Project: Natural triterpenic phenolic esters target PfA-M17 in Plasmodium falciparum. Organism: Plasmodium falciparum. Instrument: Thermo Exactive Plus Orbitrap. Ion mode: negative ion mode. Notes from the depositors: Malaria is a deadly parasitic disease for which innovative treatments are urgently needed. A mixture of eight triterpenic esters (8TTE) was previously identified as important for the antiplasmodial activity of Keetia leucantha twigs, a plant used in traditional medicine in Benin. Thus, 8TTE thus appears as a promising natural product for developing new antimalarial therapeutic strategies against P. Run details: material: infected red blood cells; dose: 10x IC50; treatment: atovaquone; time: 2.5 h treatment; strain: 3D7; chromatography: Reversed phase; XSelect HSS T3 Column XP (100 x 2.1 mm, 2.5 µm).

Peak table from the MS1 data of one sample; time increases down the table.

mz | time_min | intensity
529.012 | 17.36 | 8.1e5
491.312 | 17.37 | 9.3e5
512.406 | 17.37 | 5.5e5
359.291 | 17.39 | 2.9e6
278.175 | 17.39 | 1.9e6
299.270 | 17.39 | 1.9e6
338.197 | 17.39 | 1.2e6
353.280 | 17.41 | 3.2e6
422.302 | 17.42 | 7.7e5
260.150 | 17.43 | 1.3e6
627.639 | 17.43 | 6.7e5
375.278 | 17.43 | 4.3e5
296.186 | 17.44 | 1.3e6
340.249 | 17.44 | 4.6e5
428.312 | 17.47 | 6.7e5
274.202 | 17.49 | 3.1e6
485.432 | 17.50 | 8.7e5
266.212 | 17.50 | 6.5e5
284.259 | 17.50 | 1.1e6
429.369 | 17.50 | 9.8e5
457.401 | 17.50 | 5.8e5
356.207 | 17.50 | 4.6e5
499.411 | 17.51 | 3.8e6
314.197 | 17.51 | 2.3e6
332.261 | 17.51 | 1.8e6
264.137 | 17.52 | 4.9e5
316.212 | 17.53 | 2.3e6
570.484 | 17.53 | 5.1e5
284.186 | 17.55 | 3.3e6
282.243 | 17.56 | 1.9e6
335.210 | 17.56 | 1.0e6
310.238 | 17.56 | 4.9e5
299.233 | 17.57 | 7.4e5
387.286 | 17.57 | 6.1e5
600.495 | 17.58 | 6.0e5
543.401 | 17.61 | 8.6e5
441.333 | 17.62 | 1.5e6
483.307 | 17.62 | 6.3e5
437.321 | 17.62 | 4.8e5
459.307 | 17.63 | 1.9e6
527.405 | 17.64 | 3.8e6
278.116 | 17.64 | 7.5e5
350.920 | 17.65 | 2.4e6
385.270 | 17.65 | 2.2e6
288.162 | 17.65 | 2.0e6
475.278 | 17.65 | 1.8e6
436.318 | 17.65 | 1.7e6
439.281 | 17.65 | 1.7e6
522.354 | 17.65 | 7.9e5
441.297 | 17.65 | 7.6e5
452.313 | 17.65 | 6.6e5
287.165 | 17.65 | 4.8e5
473.322 | 17.66 | 3.5e6
566.453 | 17.66 | 1.7e6
308.147 | 17.66 | 1.4e6
424.090 | 17.66 | 1.2e6
442.281 | 17.66 | 1.1e6
469.327 | 17.66 | 1.0e6
525.354 | 17.66 | 9.4e5
253.155 | 17.66 | 8.6e5
400.233 | 17.66 | 8.3e5
331.172 | 17.66 | 7.6e5
471.343 | 17.66 | 7.3e5
262.121 | 17.66 | 6.3e5
386.254 | 17.66 | 6.2e5
540.365 | 17.66 | 6.1e5
372.902 | 17.66 | 5.8e5
454.327 | 17.66 | 5.5e5
552.437 | 17.66 | 5.4e5
402.249 | 17.66 | 5.2e5
484.338 | 17.66 | 5.0e5
413.347 | 17.66 | 4.7e5
425.302 | 17.67 | 5.5e5
457.327 | 17.67 | 2.1e6
286.166 | 17.67 | 9.6e5
358.259 | 17.67 | 6.0e5
300.181 | 17.67 | 5.9e5
467.312 | 17.67 | 5.9e5
306.192 | 17.68 | 2.1e6
385.307 | 17.68 | 1.9e6
423.286 | 17.68 | 1.2e6
636.495 | 17.68 | 7.9e5
612.652 | 17.68 | 6.4e5
567.456 | 17.68 | 5.5e5
513.354 | 17.68 | 5.0e5
470.323 | 17.68 | 4.8e5
580.432 | 17.68 | 4.4e5
296.259 | 17.68 | 4.3e5
300.218 | 17.69 | 9.8e5
270.207 | 17.69 | 9.7e5
515.333 | 17.69 | 6.0e5
353.280 | 17.70 | 2.2e6
507.343 | 17.71 | 4.1e6
469.364 | 17.72 | 5.6e5
488.286 | 17.74 | 1.2e6
368.244 | 17.74 | 6.1e5
397.306 | 17.76 | 1.9e6
308.126 | 17.77 | 4.5e6
332.171 | 17.77 | 2.0e6
515.296 | 17.77 | 1.1e6
432.260 | 17.77 | 1.0e6
271.155 | 17.77 | 9.5e5
460.255 | 17.77 | 5.4e5
487.302 | 17.77 | 4.3e5
351.265 | 17.78 | 1.7e6
502.349 | 17.78 | 1.4e6
517.312 | 17.78 | 1.3e6
264.160 | 17.78 | 1.0e6
324.181 | 17.78 | 7.1e5
485.286 | 17.78 | 5.9e5
458.360 | 17.78 | 5.4e5
446.239 | 17.78 | 5.2e5
383.291 | 17.80 | 1.1e6
369.275 | 17.81 | 5.5e5
268.155 | 17.82 | 8.2e5
253.155 | 17.82 | 6.1e5
510.390 | 17.83 | 4.4e5
282.207 | 17.84 | 1.2e6
344.244 | 17.84 | 6.4e5
343.259 | 17.86 | 2.5e6
260.150 | 17.86 | 1.4e6
282.243 | 17.86 | 1.2e6
270.134 | 17.86 | 1.1e6
258.170 | 17.87 | 2.3e6
573.411 | 17.88 | 1.7e6
353.280 | 17.89 | 1.8e6
547.432 | 17.89 | 8.6e5
600.495 | 17.89 | 7.0e5
581.452 | 17.89 | 4.9e5
533.416 | 17.90 | 1.6e6
360.238 | 17.90 | 9.6e5
406.278 | 17.90 | 7.3e5
362.271 | 17.90 | 5.1e5
571.359 | 17.90 | 4.8e5
459.380 | 17.90 | 4.7e5
545.416 | 17.90 | 4.7e5
411.322 | 17.90 | 4.5e5
601.515 | 17.91 | 8.4e5
597.411 | 17.92 | 1.1e6
599.463 | 17.92 | 1.1e6
557.416 | 17.93 | 2.3e6
384.238 | 17.93 | 1.1e6
301.212 | 17.93 | 9.4e5
483.307 | 17.93 | 6.4e5
304.175 | 17.93 | 5.0e5
585.520 | 17.94 | 1.8e6
529.421 | 17.94 | 1.5e6
526.458 | 17.94 | 9.9e5
543.400 | 17.94 | 9.7e5
509.431 | 17.94 | 6.3e5
460.364 | 17.94 | 6.2e5
496.400 | 17.94 | 4.4e5
443.385 | 17.95 | 2.8e6
541.348 | 17.95 | 2.7e6
511.410 | 17.95 | 2.4e6
255.123 | 17.95 | 2.1e6
514.410 | 17.95 | 1.9e6
390.283 | 17.95 | 1.6e6
584.499 | 17.95 | 1.0e6
515.296 | 17.95 | 9.4e5
344.207 | 17.95 | 7.9e5
568.504 | 17.95 | 7.2e5
583.468 | 17.95 | 6.9e5
458.348 | 17.95 | 6.5e5
326.233 | 17.95 | 5.6e5
482.204 | 17.95 | 5.2e5
545.452 | 17.95 | 4.5e5
380.247 | 17.95 | 4.4e5
481.400 | 17.95 | 4.4e5
531.437 | 17.96 | 1.6e6
289.165 | 17.96 | 1.1e6
344.280 | 17.96 | 8.7e5
528.437 | 17.96 | 7.8e5
591.507 | 17.96 | 7.0e5
555.436 | 17.96 | 6.9e5
320.235 | 17.96 | 5.9e5
366.262 | 17.97 | 1.2e6
653.557 | 17.97 | 1.1e6
499.411 | 17.97 | 6.7e5
487.301 | 17.97 | 6.3e5
527.405 | 17.98 | 3.9e6
485.286 | 17.98 | 3.8e6
497.432 | 17.98 | 3.3e6
514.457 | 17.98 | 1.9e6
282.171 | 17.98 | 1.3e6
492.416 | 17.98 | 7.9e5
389.287 | 17.98 | 7.8e5
499.447 | 17.98 | 5.7e5
542.380 | 17.98 | 5.1e5
252.196 | 17.98 | 4.9e5
542.453 | 17.99 | 2.5e6
289.212 | 17.99 | 2.1e6
543.437 | 17.99 | 1.9e6
500.333 | 17.99 | 6.3e5
284.272 | 17.99 | 4.6e5
499.338 | 17.99 | 4.6e5
541.385 | 17.99 | 4.4e5
428.312 | 18.00 | 4.3e6
527.442 | 18.00 | 3.7e6
501.317 | 18.00 | 8.1e5
